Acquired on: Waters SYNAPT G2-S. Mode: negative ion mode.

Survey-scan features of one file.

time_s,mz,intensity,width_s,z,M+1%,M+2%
325,157.122,4.8e2,4,-,-,-
325,243.160,4.5e2,6,-,-,-
325,376.170,3.9e2,4,-,-,-
325,142.124,3.6e2,5,-,-,-
326,473.074,5.3e3,6,1,16,4
326,297.041,3.4e3,6,1,25,-
326,569.060,2.7e3,6,1,40,-
326,471.092,2.4e3,6,1,16,-
326,585.026,6.1e2,6,-,-,-
326,591.043,3.5e2,6,-,-,-
327,323.197,5.6e2,4,-,-,-
327,421.116,5.4e2,13,-,-,-
327,240.125,4.3e2,8,-,-,-
327,1000.961,4.2e2,4,-,-,-
327,299.057,4.1e2,9,-,-,-
327,171.103,3.7e2,14,-,-,-
328,224.047,1.2e3,7,-,-,-
328,225.055,9.2e2,8,-,-,-
328,195.046,7.5e2,11,-,-,-
328,209.061,6.8e2,7,-,-,-
328,191.144,5.5e2,5,-,-,-
328,447.130,5.5e2,7,-,-,-
328,495.058,4.7e2,7,-,-,-
329,201.113,3.6e3,5,-,-,-
329,439.162,3.1e3,6,1,22,-
329,223.040,1.1e3,8,-,-,-
329,437.151,1.1e3,4,-,-,-
329,349.979,7.0e2,5,-,-,-
329,285.171,6.3e2,7,-,-,-
329,356.995,5.7e2,6,-,-,-
329,454.968,5.7e2,7,-,-,-
329,432.980,5.0e2,6,-,-,-
329,357.007,4.1e2,12,-,-,-
329,951.472,3.9e2,7,-,-,-
329,559.113,3.5e2,7,-,-,-
330,283.061,4.9e3,22,1,19,-
330,473.147,4.1e3,6,1,29,-
330,211.043,3.4e3,22,-,-,-
330,319.048,3.2e3,6,1,15,-
330,341.030,1.2e3,6,-,-,-
330,175.025,1.2e3,7,-,-,-
330,113.024,1.2e3,6,-,-,-
330,137.097,1.0e3,6,-,-,-
330,237.054,9.1e2,6,-,-,-
330,491.030,8.4e2,6,-,-,-
330,299.023,7.6e2,5,-,-,-
330,280.119,6.1e2,8,-,-,-
330,211.098,5.8e2,5,-,-,-
330,215.129,4.9e2,6,-,-,-
331,381.102,2.1e3,15,-,-,-
331,149.024,1.7e3,6,-,-,-
331,377.182,8.2e2,6,-,-,-
331,401.146,8.1e2,6,-,-,-
331,527.086,7.9e2,6,-,-,-
331,240.043,4.8e2,22,-,-,-
331,369.121,3.9e2,5,-,-,-
332,410.129,3.4e3,8,1,20,-
332,268.038,1.5e3,22,-,-,-
332,272.151,8.2e2,5,-,-,-
333,387.167,1.5e3,6,-,-,-
333,199.134,1.3e3,5,-,-,-
333,225.114,6.9e2,9,-,-,-
333,577.252,5.6e2,9,1,55,-
333,265.106,5.0e2,4,-,-,-
333,273.171,4.7e2,8,-,-,-
333,255.161,3.9e2,15,-,-,-
335,624.280,6.6e2,4,-,-,-
335,382.105,5.5e2,13,-,-,-
335,404.184,3.8e2,14,-,-,-
335,379.037,3.7e2,18,-,-,-
335,415.197,3.4e2,4,-,-,-
336,301.130,6.1e3,4,1,16,-
336,459.236,2.9e3,4,1,19,-
336,362.090,1.2e3,5,-,-,-
336,362.165,1.1e3,38,-,-,-
336,270.135,9.1e2,4,-,-,-
336,259.098,4.6e2,6,-,-,-
336,214.145,3.8e2,5,-,-,-
336,359.021,3.7e2,6,-,-,-
337,116.035,2.7e3,5,-,-,-
337,459.095,1.4e3,5,-,-,-
337,505.138,1.1e3,4,-,-,-
337,310.129,5.1e2,4,-,-,-
337,342.065,4.4e2,4,-,-,-
338,495.117,3.8e3,4,-,-,-
338,397.149,3.8e3,4,1,17,-
338,473.135,2.2e3,4,1,17,-
338,447.131,1.8e3,4,-,-,-
338,196.098,1.8e3,4,-,-,-
338,511.086,1.4e3,4,-,-,-
338,360.113,7.2e2,13,-,-,-
338,345.156,6.6e2,6,-,-,-
338,301.073,6.4e2,3,-,-,-
338,212.047,5.1e2,21,-,-,-
338,453.175,4.9e2,4,-,-,-
338,219.105,4.0e2,16,-,-,-
339,395.171,1.7e3,7,1,19,-
339,477.141,5.5e2,4,-,-,-
340,245.140,2.5e3,10,1,15,-
340,267.066,2.5e3,3,-,-,-
